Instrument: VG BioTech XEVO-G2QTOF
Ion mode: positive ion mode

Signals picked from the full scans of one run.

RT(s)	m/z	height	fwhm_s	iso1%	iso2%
206	227.165	6.7e2	2	-	-
206	385.120	8.6e2	2	33	-
206	342.137	6.4e2	1	-	-
206	643.169	6.8e2	2	43	-
207	480.147	6.2e2	1	-	-
207	341.139	8.7e2	3	-	-
207	195.066	5.5e2	1	-	-
207	625.159	4.5e2	2	-	-
207	480.157	5.5e2	2	-	-
207	468.211	4.5e2	1	-	-
207	123.117	4.6e2	1	-	-
207	432.252	1.1e3	1	-	-
207	430.232	7.5e2	1	40	-
207	427.170	4.4e2	2	-	-
208	226.153	7.6e2	3	-	-
208	190.131	9.4e2	3	-	-
208	427.160	4.6e2	1	-	-
208	433.268	4.3e2	1	-	-
208	145.102	4.2e2	2	-	-
208	123.081	1.1e3	3	-	-
208	211.134	8.9e2	2	-	-
208	440.112	7.2e2	3	-	-
208	164.114	5.7e2	1	-	-
208	388.205	1.0e3	2	-	-
208	165.129	9.6e2	3	-	-
208	470.224	7.8e2	2	-	-
208	773.397	5.5e2	2	-	-
208	603.230	4.4e2	1	-	-
208	113.059	1.1e3	1	12	-
208	119.086	8.5e2	3	-	-
208	426.166	6.3e2	1	-	-
208	95.086	1.3e3	2	-	-
208	430.236	7.7e2	0	-	-
208	369.190	1.2e3	1	21	-
208	436.103	8.0e2	1	-	-
208	259.082	5.8e2	2	-	-
208	127.039	4.6e2	3	-	-
209	165.093	5.6e2	1	-	-
209	451.159	4.5e2	2	-	-
209	404.231	4.5e2	1	-	-
209	165.091	6.0e2	1	-	-
209	227.161	5.6e2	1	-	-
209	127.041	4.6e2	2	-	-
209	179.143	1.3e3	3	-	-
209	151.149	8.0e2	2	-	-
209	430.229	5.5e2	1	-	-
209	191.144	5.0e2	4	-	-
209	409.183	4.8e2	3	-	-
209	441.121	4.3e2	3	42	-
209	519.245	4.2e2	1	36	-
209	295.103	1.0e3	2	-	-
209	428.250	8.9e2	3	-	-
209	113.060	7.9e2	3	-	-
209	147.078	5.7e2	3	-	-
209	251.142	8.8e2	5	-	-
209	437.108	6.5e2	1	36	-
209	370.136	5.4e2	2	-	-
209	137.097	5.3e2	3	-	-
209	427.162	4.8e2	1	-	-
209	123.114	4.3e2	1	-	-
209	426.160	8.2e2	1	-	-
209	370.130	6.2e2	2	-	-
209	165.123	4.7e2	1	-	-
209	145.049	6.8e2	3	-	-
209	163.061	4.4e2	2	-	-
210	459.707	4.3e2	4	-	-
210	432.252	9.2e2	1	-	-
210	436.103	7.2e2	1	-	-
210	355.106	5.6e2	1	-	-
210	433.264	4.4e2	1	-	-
210	191.142	4.8e2	1	-	-
210	611.167	6.6e2	1	-	-
210	130.965	5.6e2	1	-	-
210	130.050	5.3e2	4	-	-
210	500.240	7.4e2	3	40	-
210	369.191	7.1e2	0	-	-
210	355.102	6.9e2	3	-	-
210	233.085	1.2e3	3	-	-
210	470.232	5.3e2	1	-	-
211	668.245	7.4e2	1	-	-
211	186.957	4.9e2	2	-	-
211	459.700	4.9e2	1	-	-
211	459.206	9.1e2	2	-	-
211	668.238	1.3e3	3	55	-
211	595.160	6.3e2	1	-	-
211	355.106	7.0e2	1	-	-
211	148.048	5.8e2	1	-	-
211	177.057	5.2e2	1	-	-
212	627.172	6.6e2	1	-	-
212	470.226	4.5e2	1	-	-
212	359.176	7.0e2	1	38	-
212	293.103	8.6e2	2	-	-
212	595.166	7.6e2	1	-	-
212	459.205	5.9e2	1	-	-
212	251.138	6.0e2	2	-	-
213	622.266	4.3e2	2	-	-
213	359.171	1.3e3	3	23	-
213	216.124	8.8e2	2	-	-
213	609.171	5.3e2	1	-	-
213	169.978	4.4e2	1	-	-
213	237.189	6.5e2	2	-	-
213	164.044	4.7e2	1	-	-
213	293.094	4.6e2	1	-	-
213	237.182	4.3e2	1	-	-
213	160.134	7.2e2	2	-	-
213	337.094	6.8e2	1	-	-
213	355.099	6.1e2	2	-	-
213	519.199	5.9e2	2	-	-
214	175.149	9.6e2	3	-	-
214	158.003	5.6e2	5	-	-
214	337.088	7.1e2	2	-	-
214	251.140	6.4e2	1	-	-
214	164.042	6.3e2	3	-	-
214	189.125	6.5e2	1	-	-
214	293.101	7.3e2	1	-	-
214	293.104	7.0e2	2	-	-
215	265.101	4.6e2	1	-	-
215	401.156	8.7e2	1	-	-
215	355.105	5.4e2	2	-	-
216	437.146	4.8e2	1	-	-
216	636.245	4.4e2	3	-	-
216	158.003	5.0e2	6	-	-
216	128.952	4.4e2	2	-	-
216	265.109	8.5e2	1	-	-
216	177.051	4.8e2	1	-	-
216	147.047	4.7e2	0	-	-
217	205.086	1.0e3	2	-	-
217	225.150	5.5e2	1	-	-
217	355.100	5.6e2	2	-	-
217	265.113	5.4e2	2	-	-
217	289.080	5.1e2	1	-	-
217	402.159	4.3e2	1	-	-
218	401.166	6.7e2	1	-	-
218	224.165	6.9e2	3	-	-
218	155.107	5.0e2	3	-	-
219	251.140	6.3e2	5	-	-
219	130.051	4.2e2	2	-	-
219	648.218	4.5e2	3	-	-
220	932.246	7.3e2	2	-	-
220	449.107	5.7e2	3	-	-
220	637.243	5.1e2	2	-	-
220	207.140	8.9e2	2	-	-
220	355.108	5.9e2	3	-	-
220	391.079	5.6e2	3	-	-
221	128.951	4.9e2	3	-	-
221	207.066	4.5e2	3	-	-
221	665.209	1.3e3	4	-	-
221	477.227	4.7e2	1	-	-
221	637.255	7.5e2	3	-	-
221	625.162	7.2e2	3	51	-
221	624.282	6.9e2	3	-	-
221	932.233	5.2e2	1	-	-
221	186.957	4.9e2	2	-	-
222	369.119	8.0e2	3	-	-
222	293.101	7.2e2	1	-	-
222	293.104	7.5e2	2	-	-
222	624.292	5.5e2	1	-	-
222	520.196	4.2e2	3	-	-
222	515.225	5.4e2	2	-	-
222	110.018	5.4e2	1	-	-
223	375.159	8.0e2	1	-	-
223	209.153	5.0e2	3	-	-
223	357.145	4.9e2	3	-	-
223	625.152	5.1e2	1	34	-
223	251.139	7.1e2	3	-	-
223	186.956	5.1e2	2	-	-
223	189.127	7.2e2	2	-	-
223	225.150	5.1e2	4	-	-
223	425.153	4.8e2	1	-	-
223	705.243	5.3e2	1	-	-
224	235.180	5.8e2	1	-	-
224	387.202	6.8e2	4	-	-
224	195.138	4.4e2	2	-	-
224	209.156	5.1e2	2	-	-
224	169.977	4.2e2	1	-	-
225	706.233	7.2e2	2	40	-
225	391.078	4.4e2	2	-	-
225	425.154	4.3e2	2	-	-
225	933.288	9.7e2	1	-	-
225	111.020	5.7e2	4	-	-
225	706.249	4.7e2	2	-	-
225	934.266	8.5e2	3	-	-
225	630.205	5.1e2	2	-	-
225	705.233	1.3e3	3	-	-
225	549.253	4.9e2	2	-	-
225	612.161	7.5e2	2	-	-
225	209.117	6.0e2	2	-	-
225	433.150	9.4e2	1	-	-
226	417.151	4.7e2	1	-	-
226	137.097	7.4e2	3	-	-
226	251.143	6.6e2	2	-	-
226	618.236	6.1e2	3	36	-
226	612.173	6.0e2	1	-	-
226	295.101	5.6e2	1	-	-
226	916.259	4.3e2	1	-	-
226	637.260	4.6e2	2	-	-
226	387.200	4.4e2	2	-	-
226	448.108	4.6e2	2	-	-
227	209.121	5.6e2	1	-	-
227	295.107	4.7e2	1	-	-
227	433.149	1.2e3	3	-	-
228	934.276	6.6e2	2	-	-
228	377.064	4.6e2	1	-	-
228	705.226	4.9e2	2	-	-
228	933.286	6.0e2	1	-	-
228	481.180	1.1e3	3	-	-
228	177.055	6.3e2	3	-	-
229	226.169	6.3e2	2	-	-
229	664.207	1.3e3	2	-	-
229	359.171	8.6e2	2	30	-
229	481.186	1.1e3	2	-	-
229	933.271	9.9e2	0	-	-
229	534.267	7.3e2	1	-	-
229	189.128	5.2e2	1	-	-
229	651.227	1.2e3	0	-	-
229	372.211	8.8e2	2	-	-
229	665.221	4.9e2	1	-	-
230	130.052	4.8e2	2	-	-
230	933.253	5.9e2	0	-	-
230	664.219	1.2e3	1	-	-
230	151.113	5.1e2	3	-	-
230	191.144	4.3e2	0	-	-
230	623.273	1.2e3	3	57	-
230	210.159	6.0e2	3	-	-
230	986.318	6.0e2	2	-	-
230	666.216	7.2e2	3	-	-
230	251.136	5.7e2	1	-	-
230	293.108	4.2e2	1	-	-
231	227.119	9.7e2	2	31	-
231	130.967	7.4e2	4	-	-
231	301.626	6.1e2	1	40	-
231	852.286	4.2e2	2	-	-
231	602.241	8.9e2	0	-	-
231	110.021	6.4e2	3	-	-
231	621.248	7.2e2	1	-	-
231	425.160	7.6e2	2	-	-
231	602.264	5.4e2	1	-	-
231	855.323	4.9e2	3	67	-
231	631.221	8.1e2	1	-	-
231	425.156	5.3e2	1	-	-
231	387.208	4.8e2	1	-	-
231	621.259	1.2e3	3	-	-
231	284.131	8.2e2	2	-	-
231	1180.464	6.8e2	2	79	48
231	301.622	5.7e2	1	-	-
232	648.157	7.5e2	0	-	-
232	648.130	4.5e2	1	-	-
232	226.151	4.7e2	1	-	-
232	1295.388	7.6e2	1	52	-
232	189.127	5.0e2	1	-	-
232	226.154	6.3e2	1	-	-
232	623.260	4.8e2	1	-	-
232	182.985	5.6e2	0	-	-
232	834.274	4.7e2	2	-	-
232	632.221	8.1e2	1	-	-
232	189.131	6.1e2	1	-	-
232	778.246	5.5e2	1	-	-
233	778.277	5.7e2	1	-	-
233	620.251	1.3e3	1	-	-
233	1002.303	6.4e2	2	-	-
233	623.279	6.2e2	1	-	-
233	1037.418	4.8e2	1	-	-
233	1035.437	7.7e2	1	-	-
233	621.246	5.2e2	1	-	-
233	1298.418	6.2e2	2	-	-
233	1036.391	4.5e2	1	79	-
233	1036.415	9.4e2	1	-	-
233	303.056	5.1e2	0	-	-
233	622.262	6.0e2	1	-	-
234	778.257	1.1e3	2	45	-
234	649.142	5.8e2	1	-	-
234	633.223	5.0e2	2	-	-
234	1103.386	4.4e2	1	-	-
234	968.337	5.9e2	2	80	-
234	1002.321	4.2e2	1	-	-
234	1123.422	4.2e2	1	-	-
234	1123.399	7.6e2	2	-	-
234	627.191	5.7e2	1	31	-
234	1016.319	1.0e3	2	-	-
234	1258.359	8.5e2	2	76	-
234	968.350	7.6e2	2	-	-
234	1274.374	6.6e2	1	75	-
234	889.284	5.0e2	2	-	-
234	1296.390	5.5e2	0	-	-
235	182.986	4.8e2	3	-	-
235	1124.398	8.1e2	1	-	-
235	465.104	8.8e2	3	-	-
235	182.082	5.5e2	3	-	-
235	633.229	4.4e2	1	-	-
235	624.286	1.3e3	2	34	-
235	581.179	4.8e2	1	-	-
235	224.166	8.9e2	3	-	-
235	632.225	6.3e2	1	-	-
235	1274.360	4.8e2	1	-	-
235	632.204	5.3e2	2	-	-
235	628.177	5.2e2	1	-	-
236	588.251	5.6e2	1	-	-
236	625.300	5.2e2	1	-	-
236	631.195	4.4e2	1	-	-
236	1180.458	7.9e2	2	53	-
236	627.177	1.4e3	3	-	-
236	630.187	4.8e2	2	-	-
236	606.282	4.6e2	1	39	-
236	363.152	4.4e2	1	-	-
236	111.021	6.4e2	5	-	-
236	768.327	6.3e2	2	-	-
236	588.262	4.6e2	1	-	-
236	163.039	7.1e2	4	-	-
236	511.195	4.4e2	2	-	-
236	766.321	1.1e3	1	-	-
236	947.306	6.1e2	1	-	-
236	606.273	5.7e2	1	-	-
236	225.152	4.9e2	1	-	-
236	128.952	4.2e2	2	-	-
236	363.138	8.0e2	1	-	-
237	483.202	9.3e2	2	-	-
237	303.051	7.5e2	1	-	-
237	947.279	1.0e3	3	-	-
237	192.149	8.8e2	2	-	-
237	223.132	4.3e2	1	-	-
237	766.312	8.6e2	1	-	-
237	363.143	1.1e3	2	-	-
237	137.096	9.2e2	3	-	-
237	571.217	8.2e2	2	-	-
237	293.104	5.2e2	1	-	-
237	137.098	9.3e2	2	-	-
237	293.099	5.8e2	2	-	-
237	372.213	5.5e2	1	-	-
237	611.148	5.5e2	1	-	-
237	186.954	4.2e2	2	-	-
237	134.106	4.3e2	2	-	-
237	163.133	8.4e2	2	-	-
238	948.280	4.9e2	2	-	-
238	186.958	4.7e2	2	-	-
238	177.053	5.0e2	1	-	-
238	433.110	1.1e3	1	-	-
238	627.184	6.3e2	2	-	-
238	225.151	4.6e2	1	-	-
238	130.967	6.8e2	2	-	-
238	835.275	5.3e2	2	-	-
239	947.303	4.3e2	2	-	-
239	889.293	4.2e2	2	73	-
239	834.303	4.3e2	2	-	-
239	192.146	6.1e2	2	-	-
239	434.124	5.9e2	1	-	-
239	182.083	4.3e2	1	-	-
240	834.270	9.4e2	3	-	-
240	632.221	8.2e2	2	53	-
240	206.081	1.1e3	3	-	-
240	653.236	6.0e2	1	-	-
240	449.109	4.3e2	1	-	-
240	372.207	5.8e2	3	-	-
240	251.138	5.8e2	1	-	-
240	571.217	6.6e2	2	-	-
240	158.003	5.6e2	4	-	-
241	632.211	5.8e2	1	-	-
241	836.292	7.5e2	1	57	28
241	249.115	4.4e2	1	-	-
241	446.173	9.0e2	1	-	-
241	779.247	5.0e2	0	-	-
241	654.243	9.1e2	3	26	-
241	285.132	4.7e2	2	-	-
241	446.188	9.3e2	1	-	-
241	227.164	4.5e2	1	-	-
242	219.104	4.6e2	2	-	-
242	636.252	7.0e2	1	-	-
242	446.183	1.1e3	1	-	-
242	649.217	6.0e2	1	-	-
242	251.136	4.3e2	1	-	-
242	595.164	5.2e2	2	-	-
242	227.162	4.5e2	1	-	-
243	595.170	5.2e2	1	-	-
243	503.252	8.2e2	3	25	-
243	503.246	7.6e2	2	45	-
243	664.206	7.0e2	3	34	-
243	186.957	6.0e2	3	-	-
243	733.918	4.4e2	1	-	-
243	666.214	5.1e2	1	-	-
244	701.135	1.2e3	4	-	-
244	581.141	5.3e2	1	-	-
244	634.233	4.9e2	2	-	-
244	666.231	8.5e2	1	-	-
244	226.180	6.9e2	1	-	-
244	516.190	4.6e2	2	-	-
244	780.282	4.6e2	1	-	-
244	177.129	8.0e2	3	-	-
244	302.042	4.7e2	1	-	-
244	227.160	4.4e2	1	-	-
244	301.037	7.4e2	2	-	-
244	503.062	5.0e2	1	-	-
244	289.070	4.9e2	1	-	-
244	128.951	4.8e2	1	-	-
245	289.073	5.0e2	1	-	-
245	182.191	1.1e3	4	-	-
245	606.272	1.0e3	2	31	-
245	227.166	7.6e2	5	-	-
245	449.060	4.7e2	1	-	-
245	175.149	6.2e2	1	-	-
245	130.051	5.2e2	1	-	-
245	535.271	4.2e2	1	-	-
